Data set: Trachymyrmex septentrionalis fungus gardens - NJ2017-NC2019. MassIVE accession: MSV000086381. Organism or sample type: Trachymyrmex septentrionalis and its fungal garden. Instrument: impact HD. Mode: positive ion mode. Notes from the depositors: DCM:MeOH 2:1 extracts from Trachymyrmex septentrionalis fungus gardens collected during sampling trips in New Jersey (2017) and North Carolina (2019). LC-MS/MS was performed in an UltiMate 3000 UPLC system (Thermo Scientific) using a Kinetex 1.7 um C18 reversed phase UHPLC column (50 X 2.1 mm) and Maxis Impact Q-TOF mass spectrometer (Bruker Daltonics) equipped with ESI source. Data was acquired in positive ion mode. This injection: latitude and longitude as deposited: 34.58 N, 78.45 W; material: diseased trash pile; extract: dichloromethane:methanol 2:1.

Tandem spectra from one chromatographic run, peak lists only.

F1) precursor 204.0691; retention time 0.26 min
69.0001 <310> 80.0180 <526> 81.0028 <529> 82.9809 <394> 84.0135 <2030> 84.9977 <3782> 96.0153 <5049> 96.9992 <1722> 97.0207 <326> 98.0308 <1412> 99.0163 <529> 102.0633 <548> 109.0017 <1042> 114.0284 <489> 118.0605 <1375> 126.0302 <2081> 128.0454 <421> 138.0311 <10000> 139.0336 <453> 144.0424 <3259> 144.0785 <418>

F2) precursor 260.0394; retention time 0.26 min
71.0399 <457> 84.0135 <693> 84.0501 <1016> 84.9978 <434> 86.0659 <3433> 96.9986 <350> 98.9548 <2097> 104.0793 <6924> 105.0815 <415> 112.0213 <369> 114.0276 <424> 118.0605 <1567> 121.0499 <1025> 124.9745 <10000> 126.0402 <404> 128.0456 <656> 130.0253 <642> 142.0613 <395> 142.9879 <445> 149.0473 <2627> 163.0665 <463> 166.0412 <1255> 167.0609 <2256> 181.0781 <435> 184.0538 <5332> 185.0584 <477> 195.0935 <332> 258.0935 <828>

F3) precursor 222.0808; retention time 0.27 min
81.0032 <353> 84.0134 <937> 96.0154 <2888> 97.0002 <1048> 98.0310 <1152> 104.0790 <341> 108.0172 <309> 109.0007 <760> 114.0286 <338> 126.0301 <2495> 127.0129 <357> 138.0311 <10000> 139.0346 <750> 144.0423 <4138>

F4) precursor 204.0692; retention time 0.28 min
68.9984 <420> 70.0335 <433> 72.0482 <420> 80.0186 <775> 81.0019 <1309> 82.0346 <446> 84.0136 <2681> 84.9971 <3105> 86.0295 <645> 96.0153 <7954> 96.9992 <1436> 97.0190 <553> 98.0317 <2418> 98.9464 <475> 99.0163 <583> 100.0105 <521> 100.0481 <426> 109.0018 <1305> 114.0284 <732> 118.0599 <836> 120.0536 <426> 126.0292 <2883> 127.0131 <862> 128.0443 <612> 138.0310 <10000> 139.0359 <495> 144.0419 <4641> 158.0570 <394>

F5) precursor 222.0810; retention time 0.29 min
80.0182 <367> 81.0021 <579> 84.0134 <1111> 96.0157 <2404> 96.9995 <920> 98.0314 <1312> 108.0151 <323> 109.0019 <651> 114.0281 <349> 126.0300 <2549> 127.0134 <476> 138.0311 <10000> 139.0352 <973> 144.0425 <4753>

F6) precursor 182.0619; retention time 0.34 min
77.0066 <389> 91.0243 <10000> 92.0273 <775> 95.0194 <2942> 107.0216 <1996> 118.0384 <732> 119.0231 <5273> 120.0259 <425> 123.0184 <3486> 124.0221 <370> 136.0520 <4236> 137.0542 <449> 147.0214 <350>

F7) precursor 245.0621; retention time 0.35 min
84.0145 <1160> 84.0485 <457> 84.9970 <557> 86.0660 <1599> 94.9956 <530> 95.9797 <2074> 96.0147 <475> 101.0785 <475> 102.0071 <461> 111.0183 <452> 112.0233 <452> 113.0073 <10000> 113.0312 <544> 114.0111 <516> 116.0451 <1064> 121.0505 <457> 122.0600 <397> 128.0457 <425> 135.0313 <576> 139.0267 <384> 141.0430 <512> 152.0432 <406> 153.0802 <827> 154.0636 <786> 161.0483 <406> 182.0618 <466> 184.0794 <416> 243.1480 <795>

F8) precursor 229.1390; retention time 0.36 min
70.0323 <1674> 84.0499 <1044> 96.0517 <742> 97.0048 <345> 98.0297 <430> 114.0278 <965> 114.0643 <563> 124.0517 <977> 126.0668 <445> 137.0468 <530> 142.0628 <10000> 143.0670 <597> 165.0384 <307> 165.0807 <646> 229.1383 <8262>

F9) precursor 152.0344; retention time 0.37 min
79.9926 <528> 106.0359 <502> 107.0064 <1146> 110.0076 <2922> 111.0079 <663> 123.0373 <644> 128.0206 <1172> 134.0222 <695> 135.0060 <10000> 136.0086 <1030> 152.0343 <2976>

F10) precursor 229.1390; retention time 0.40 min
70.0320 <2111> 95.0197 <426> 96.0513 <885> 114.0288 <1477> 114.0663 <550> 116.0458 <388> 124.0483 <327> 126.0666 <361> 137.0828 <457> 142.0628 <10000> 143.0675 <365> 151.1007 <1248> 170.0591 <331> 229.1386 <9868>

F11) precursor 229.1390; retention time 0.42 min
70.0323 <2656> 95.0198 <359> 96.0521 <584> 109.0484 <397> 114.0271 <1266> 114.0643 <738> 116.0432 <522> 123.0213 <312> 124.0492 <850> 137.0818 <1160> 142.0627 <10000> 143.0674 <916> 151.1002 <3274> 163.1011 <334> 167.0250 <306> 181.1117 <413> 229.1385 <8599>

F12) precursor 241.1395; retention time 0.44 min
84.0509 <576> 96.0142 <169> 98.0684 <301> 114.0303 <182> 125.0432 <145> 128.0802 <297> 131.0637 <184> 144.0810 <178> 148.0537 <160> 149.0371 <204> 149.0827 <293> 158.0601 <175> 161.0860 <325> 175.0646 <154> 179.0625 <175> 181.9928 <147> 196.0785 <1370> 197.0861 <165> 241.1395 <10000>

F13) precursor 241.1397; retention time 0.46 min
70.0328 <501> 84.0489 <590> 109.9982 <644> 127.0245 <1846> 128.0807 <362> 137.0450 <300> 139.9773 <362> 144.0789 <541> 147.0677 <331> 149.0866 <630> 151.0254 <322> 152.0844 <313> 161.0836 <340> 162.9819 <308> 164.0702 <300> 167.0583 <671> 179.0978 <322> 181.0763 <380> 189.0841 <536> 196.0802 <1055> 241.1393 <10000>

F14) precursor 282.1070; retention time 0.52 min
119.0080 <368> 120.0548 <1444> 134.0343 <393> 136.0376 <10000> 137.0412 <787> 147.0354 <347> 163.0284 <469> 181.0394 <877> 185.0508 <729> 186.0594 <379> 189.0515 <339> 192.0450 <318> 199.9948 <336> 202.0582 <592> 203.0621 <859> 209.0375 <527> 213.0508 <328> 220.0699 <426> 231.0598 <1990> 232.0643 <422> 249.0733 <390> 263.0882 <639>

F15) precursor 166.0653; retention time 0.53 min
77.0064 <485> 79.0223 <464> 91.0244 <1050> 93.0403 <867> 103.0261 <8799> 104.0295 <664> 120.0548 <10000> 121.0584 <893>

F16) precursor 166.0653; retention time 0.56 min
77.0073 <584> 79.0225 <451> 91.0244 <1108> 93.0405 <713> 103.0263 <9321> 104.0296 <620> 120.0549 <10000> 121.0574 <939>

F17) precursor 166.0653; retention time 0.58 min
77.0070 <540> 79.0227 <473> 84.9286 <391> 91.0245 <1167> 93.0404 <1054> 95.0197 <464> 103.0261 <10000> 104.0292 <834> 105.0165 <305> 120.0549 <9351> 121.0584 <1057>

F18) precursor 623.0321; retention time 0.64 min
125.9658 <414> 289.9313 <695> 290.9169 <496> 291.9263 <540> 329.9472 <426> 331.9438 <1256> 333.9410 <459> 351.9522 <745> 353.9478 <515> 373.9570 <556> 391.9708 <371> 393.9647 <2273> 395.9594 <402> 413.9708 <1238> 415.9666 <1278> 455.9832 <2053> 457.9793 <711> 475.9900 <2148> 477.9858 <3833> 478.9820 <417> 540.0039 <9819> 541.0064 <1085> 558.0152 <3344> 559.0179 <388> 623.0318 <10000>

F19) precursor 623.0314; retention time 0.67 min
269.9249 <591> 287.9352 <465> 289.9318 <727> 291.9277 <405> 329.9484 <451> 331.9452 <1291> 351.9521 <722> 353.9465 <675> 373.9564 <561> 393.9640 <2328> 395.9610 <436> 413.9720 <1640> 415.9674 <1358> 455.9836 <1962> 457.9792 <587> 475.9895 <2377> 477.9853 <3928> 478.9867 <533> 540.0043 <9861> 541.0066 <1100> 558.0157 <3329> 559.0195 <391> 623.0316 <10000>

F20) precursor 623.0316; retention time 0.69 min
125.9658 <471> 269.9236 <509> 287.9363 <385> 289.9301 <643> 291.9266 <543> 311.9375 <363> 329.9480 <396> 331.9443 <1194> 333.9394 <423> 351.9516 <954> 353.9472 <488> 373.9574 <416> 393.9646 <2234> 395.9596 <377> 413.9719 <1367> 415.9661 <1341> 455.9822 <1806> 457.9788 <583> 475.9902 <1983> 477.9863 <3627> 540.0039 <9419> 541.0068 <973> 558.0144 <3185> 559.0164 <357> 623.0320 <10000>

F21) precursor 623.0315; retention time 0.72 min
269.9234 <444> 289.9320 <677> 290.9164 <442> 291.9279 <426> 329.9473 <395> 331.9451 <1052> 333.9415 <373> 351.9518 <745> 353.9475 <480> 373.9564 <378> 393.9642 <2368> 395.9619 <439> 413.9711 <1371> 415.9670 <1182> 455.9827 <2075> 457.9810 <519> 475.9908 <2021> 477.9858 <3760> 478.9855 <405> 540.0047 <9286> 541.0071 <932> 558.0150 <2963> 623.0314 <10000>

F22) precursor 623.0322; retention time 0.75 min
269.9243 <476> 287.9365 <388> 289.9314 <718> 290.9154 <540> 291.9274 <547> 329.9487 <474> 331.9440 <1073> 333.9390 <376> 351.9515 <945> 352.9385 <379> 353.9475 <422> 393.9641 <2011> 395.9610 <462> 413.9707 <1358> 415.9677 <1225> 455.9832 <2019> 457.9802 <628> 475.9902 <2175> 477.9856 <3878> 478.9854 <423> 540.0037 <9131> 541.0055 <1004> 558.0143 <3519> 559.0165 <399> 623.0318 <10000>

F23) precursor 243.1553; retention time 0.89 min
109.0480 <891> 135.0902 <615> 144.0700 <648> 145.0783 <551> 151.1006 <10000> 152.1034 <1805> 163.0992 <1854> 165.1189 <818> 166.1153 <632> 175.0888 <640> 193.1158 <1085> 195.1314 <1401> 225.1434 <1377>

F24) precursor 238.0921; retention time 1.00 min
103.0267 <1029> 105.0417 <2125> 107.0231 <823> 115.0282 <629> 119.0475 <466> 120.0550 <3704> 121.0588 <865> 130.0399 <1689> 132.0563 <10000> 133.0586 <757> 146.0363 <1138> 160.0269 <399> 178.0497 <472> 192.0836 <2573> 203.9192 <430>

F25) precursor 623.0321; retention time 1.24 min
269.9228 <389> 287.9362 <412> 289.9317 <669> 329.9470 <436> 331.9442 <1152> 333.9399 <402> 351.9516 <946> 352.9369 <418> 353.9451 <379> 373.9569 <419> 393.9639 <2193> 413.9714 <1325> 415.9677 <1389> 455.9834 <1874> 457.9778 <505> 475.9899 <1804> 477.9855 <3586> 478.9839 <365> 540.0043 <8829> 541.0060 <884> 558.0150 <2979> 623.0320 <10000>

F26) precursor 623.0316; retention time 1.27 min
125.9660 <412> 269.9234 <439> 289.9317 <633> 331.9446 <1052> 333.9396 <377> 351.9515 <693> 353.9460 <391> 393.9631 <2322> 395.9608 <393> 413.9711 <1457> 415.9659 <1471> 455.9834 <1831> 457.9781 <666> 475.9901 <2218> 477.9864 <3519> 478.9858 <421> 540.0037 <9333> 541.0067 <985> 558.0149 <2918> 559.0179 <370> 623.0317 <10000>

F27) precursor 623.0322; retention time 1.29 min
269.9241 <435> 287.9333 <417> 289.9325 <594> 290.9157 <379> 291.9268 <364> 329.9493 <406> 331.9446 <1229> 333.9412 <432> 351.9518 <721> 352.9369 <367> 353.9467 <437> 373.9560 <469> 393.9633 <2153> 395.9587 <416> 413.9711 <1517> 415.9662 <1389> 455.9828 <1822> 457.9809 <522> 475.9898 <2372> 477.9857 <4262> 478.9871 <367> 540.0042 <9134> 541.0087 <1247> 558.0150 <2880> 623.0317 <10000>

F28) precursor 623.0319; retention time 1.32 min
125.9668 <446> 269.9245 <444> 287.9372 <366> 289.9314 <758> 290.9163 <433> 331.9444 <1089> 351.9527 <786> 353.9477 <412> 373.9566 <404> 393.9644 <2160> 395.9581 <361> 413.9702 <1302> 415.9672 <1362> 455.9826 <2042> 457.9790 <586> 475.9900 <2099> 477.9855 <3821> 478.9861 <406> 540.0039 <9204> 541.0073 <1050> 558.0150 <3108> 623.0320 <10000>

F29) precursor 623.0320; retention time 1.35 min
269.9239 <405> 287.9361 <374> 289.9317 <639> 291.9276 <438> 329.9485 <373> 331.9458 <1108> 333.9393 <408> 351.9514 <851> 373.9572 <447> 393.9639 <2098> 413.9708 <1345> 415.9671 <1335> 455.9832 <1846> 457.9775 <468> 475.9901 <1857> 477.9854 <3690> 540.0045 <9384> 541.0074 <1053> 558.0161 <3087> 559.0198 <389> 623.0319 <10000>

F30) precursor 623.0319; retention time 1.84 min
125.9661 <488> 269.9240 <483> 287.9361 <465> 289.9322 <778> 291.9261 <476> 311.9367 <420> 331.9442 <1264> 333.9396 <411> 351.9505 <785> 352.9336 <358> 353.9476 <400> 373.9578 <378> 393.9636 <2467> 395.9606 <369> 413.9716 <1466> 415.9664 <1377> 455.9842 <1865> 457.9790 <678> 475.9903 <2072> 477.9866 <3593> 478.9872 <367> 540.0043 <8968> 541.0059 <1035> 558.0146 <3161> 559.0186 <401> 623.0319 <10000>

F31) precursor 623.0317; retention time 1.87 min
269.9243 <540> 287.9344 <359> 289.9311 <656> 290.9147 <399> 291.9275 <400> 329.9499 <379> 331.9436 <1132> 333.9398 <365> 351.9518 <733> 353.9459 <428> 373.9562 <426> 393.9637 <2238> 395.9590 <494> 413.9702 <1387> 415.9672 <1203> 455.9834 <1785> 457.9781 <514> 475.9905 <2191> 477.9853 <3792> 540.0038 <9143> 541.0081 <971> 558.0146 <3090> 623.0317 <10000>

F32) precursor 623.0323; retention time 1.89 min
125.9657 <377> 269.9227 <385> 287.9351 <377> 289.9312 <543> 290.9159 <451> 291.9270 <410> 309.9414 <347> 329.9499 <438> 331.9444 <1118> 333.9393 <374> 351.9508 <731> 353.9469 <428> 373.9574 <350> 393.9637 <2063> 395.9612 <418> 413.9703 <1278> 415.9667 <1373> 455.9830 <1787> 457.9784 <556> 475.9905 <2128> 477.9857 <3449> 478.9827 <361> 540.0044 <9045> 541.0060 <921> 558.0148 <2961> 623.0315 <10000>

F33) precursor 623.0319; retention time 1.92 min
125.9662 <464> 269.9239 <486> 289.9316 <717> 290.9153 <405> 291.9272 <435> 329.9482 <364> 331.9449 <1291> 333.9413 <367> 351.9512 <890> 352.9382 <372> 353.9475 <389> 373.9565 <394> 393.9647 <2002> 395.9604 <443> 413.9709 <1511> 415.9672 <1413> 455.9840 <2056> 457.9787 <674> 475.9902 <2429> 477.9861 <3549> 478.9805 <463> 540.0038 <9734> 541.0082 <1099> 558.0159 <3152> 623.0314 <10000>

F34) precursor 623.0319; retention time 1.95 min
125.9664 <403> 269.9244 <468> 289.9313 <536> 290.9164 <498> 329.9488 <381> 331.9442 <1144> 351.9511 <760> 352.9358 <373> 353.9474 <401> 373.9565 <430> 393.9644 <2278> 395.9601 <462> 413.9704 <1228> 415.9665 <1106> 455.9834 <1742> 457.9803 <612> 475.9892 <2236> 477.9846 <3715> 478.9817 <402> 540.0042 <9080> 541.0060 <846> 558.0164 <2929> 623.0320 <10000>

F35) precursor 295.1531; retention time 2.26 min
91.0251 <1134> 109.0381 <433> 119.0240 <1482> 120.0532 <695> 136.0515 <10000> 137.0543 <969> 161.0461 <494>

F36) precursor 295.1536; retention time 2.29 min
91.0245 <1824> 119.0232 <2036> 120.0531 <721> 135.0659 <436> 136.0519 <10000> 137.0560 <915> 165.0356 <406> 277.0984 <430>

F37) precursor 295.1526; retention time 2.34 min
91.0250 <1436> 105.0394 <706> 119.0224 <2393> 136.0522 <10000> 137.0521 <596> 162.0362 <573> 175.0230 <580> 177.0398 <518> 178.0302 <580> 189.0474 <596> 248.1116 <612>

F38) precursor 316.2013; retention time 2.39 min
81.0382 <1294> 84.0519 <1019> 86.0664 <513> 99.0153 <585> 102.0630 <10000> 115.0134 <737> 123.0914 <4314> 128.0439 <499> 128.0800 <1214> 129.0852 <585> 132.0537 <506> 140.0464 <621> 159.0903 <1633> 183.1303 <513> 187.0571 <874> 195.0136 <621> 239.1013 <629> 271.0303 <499> 316.2018 <2600>

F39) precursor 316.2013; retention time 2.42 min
81.0387 <1013> 84.0148 <490> 84.0506 <1245> 84.9989 <402> 87.0257 <385> 95.0184 <490> 102.0626 <10000> 103.0658 <540> 115.0110 <1371> 123.0914 <3333> 128.0835 <567> 136.0224 <429> 143.0920 <441> 144.0735 <407> 151.0149 <501> 159.0924 <1487> 183.1047 <424> 233.0623 <380> 241.0496 <391> 273.0835 <716> 316.1997 <2043>

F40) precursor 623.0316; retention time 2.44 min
269.9238 <588> 289.9312 <728> 290.9153 <478> 291.9271 <420> 329.9483 <486> 331.9439 <1328> 333.9388 <388> 351.9503 <859> 353.9476 <461> 391.9687 <374> 393.9635 <2458> 395.9576 <501> 413.9710 <1410> 415.9667 <1351> 455.9835 <1949> 457.9787 <699> 475.9888 <2392> 477.9857 <3318> 478.9826 <389> 540.0038 <9559> 541.0065 <1093> 558.0154 <3094> 559.0172 <357> 623.0316 <10000>

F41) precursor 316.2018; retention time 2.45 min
79.0205 <423> 81.0388 <692> 84.0476 <447> 95.0546 <578> 102.0628 <10000> 115.0114 <2571> 116.0448 <417> 123.0904 <3286> 128.0833 <1407> 143.0499 <406> 154.0654 <435> 158.0579 <471> 159.0891 <715> 173.1098 <847> 177.1164 <477> 213.1090 <441> 272.0627 <429> 297.1670 <543> 316.2037 <2427>

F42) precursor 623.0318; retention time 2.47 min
269.9240 <426> 287.9354 <426> 289.9312 <644> 290.9159 <457> 291.9264 <384> 331.9456 <1245> 333.9402 <474> 351.9524 <928> 353.9473 <385> 373.9566 <427> 393.9642 <2005> 395.9601 <410> 413.9713 <1453> 415.9665 <1137> 455.9830 <1686> 457.9778 <738> 475.9897 <2187> 477.9851 <3382> 540.0041 <9546> 541.0065 <1207> 558.0148 <2777> 559.0180 <434> 623.0316 <10000>

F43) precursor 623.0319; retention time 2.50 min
287.9359 <431> 289.9313 <664> 290.9147 <400> 329.9503 <454> 331.9431 <1232> 333.9409 <484> 351.9520 <883> 353.9479 <533> 373.9575 <464> 393.9634 <2502> 413.9718 <1502> 415.9664 <1398> 455.9828 <1797> 457.9795 <558> 475.9909 <2066> 477.9860 <3955> 540.0043 <9803> 541.0079 <1067> 558.0161 <3070> 623.0316 <10000>

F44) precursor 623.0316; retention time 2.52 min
125.9662 <446> 269.9249 <516> 287.9353 <429> 289.9321 <897> 290.9153 <494> 291.9277 <451> 309.9403 <370> 329.9481 <365> 331.9452 <1203> 333.9395 <408> 351.9525 <1052> 353.9475 <454> 373.9570 <384> 393.9653 <2392> 395.9595 <464> 413.9704 <1377> 415.9662 <1280> 455.9841 <2081> 457.9805 <602> 475.9886 <2238> 477.9858 <3444> 478.9814 <371> 540.0040 <9497> 541.0083 <1018> 558.0146 <3247> 623.0320 <10000>

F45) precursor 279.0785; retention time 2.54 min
92.0198 <2317> 93.0256 <315> 95.0302 <406> 107.0327 <338> 108.0169 <5977> 109.0204 <392> 122.0456 <709> 124.0616 <10000> 125.0639 <443> 155.9896 <4375> 156.9922 <385> 186.0137 <2815> 204.0258 <6138> 205.0285 <391> 213.0969 <2113> 279.0784 <1072>

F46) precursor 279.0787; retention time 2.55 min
92.0199 <2812> 95.0314 <451> 108.0171 <6670> 109.0200 <550> 110.0334 <338> 122.0455 <897> 124.0618 <10000> 125.0644 <618> 155.9893 <4592> 186.0139 <2803> 204.0258 <5605> 205.0286 <380> 213.0965 <2070> 279.0789 <1046>

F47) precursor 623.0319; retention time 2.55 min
289.9316 <517> 331.9447 <962> 351.9527 <714> 353.9485 <412> 393.9642 <1732> 395.9615 <451> 413.9734 <1204> 415.9679 <1122> 455.9830 <1602> 457.9780 <546> 475.9896 <2054> 477.9857 <3280> 478.9852 <410> 540.0043 <8323> 541.0068 <983> 558.0159 <2386> 623.0319 <10000>

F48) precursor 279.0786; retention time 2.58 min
92.0197 <2751> 95.0308 <373> 108.0168 <6543> 109.0204 <342> 110.0329 <315> 122.0456 <898> 123.0534 <378> 124.0614 <10000> 125.0463 <417> 125.0638 <524> 155.9893 <4253> 186.0138 <2444> 204.0260 <4827> 205.0290 <392> 213.0962 <2047> 214.1008 <354> 279.0782 <1002>

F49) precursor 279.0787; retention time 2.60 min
92.0201 <3086> 95.0315 <421> 108.0171 <6772> 109.0208 <320> 122.0451 <801> 123.0535 <417> 124.0616 <10000> 125.0455 <383> 125.0644 <662> 155.9894 <4402> 156.9910 <349> 186.0141 <2595> 204.0259 <5005> 205.0290 <367> 213.0964 <1931> 279.0782 <1082>

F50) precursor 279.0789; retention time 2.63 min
92.0196 <3459> 93.0267 <508> 95.0315 <522> 103.0264 <304> 108.0169 <6450> 109.0200 <319> 120.0549 <2551> 122.0454 <765> 123.0533 <660> 124.0616 <10000> 125.0636 <675> 155.9893 <4412> 186.0141 <2659> 204.0259 <5469> 205.0298 <434> 206.0212 <308> 213.0964 <2228> 279.0782 <979>

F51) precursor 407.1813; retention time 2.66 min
99.0136 <128> 126.0277 <169> 128.0389 <124> 136.0542 <161> 146.0585 <211> 161.0749 <139> 198.0404 <119> 206.0605 <149> 232.1009 <252> 251.0883 <178> 301.1104 <133> 349.1753 <3813> 350.1791 <699> 351.1826 <118> 405.1599 <168> 407.1826 <10000>
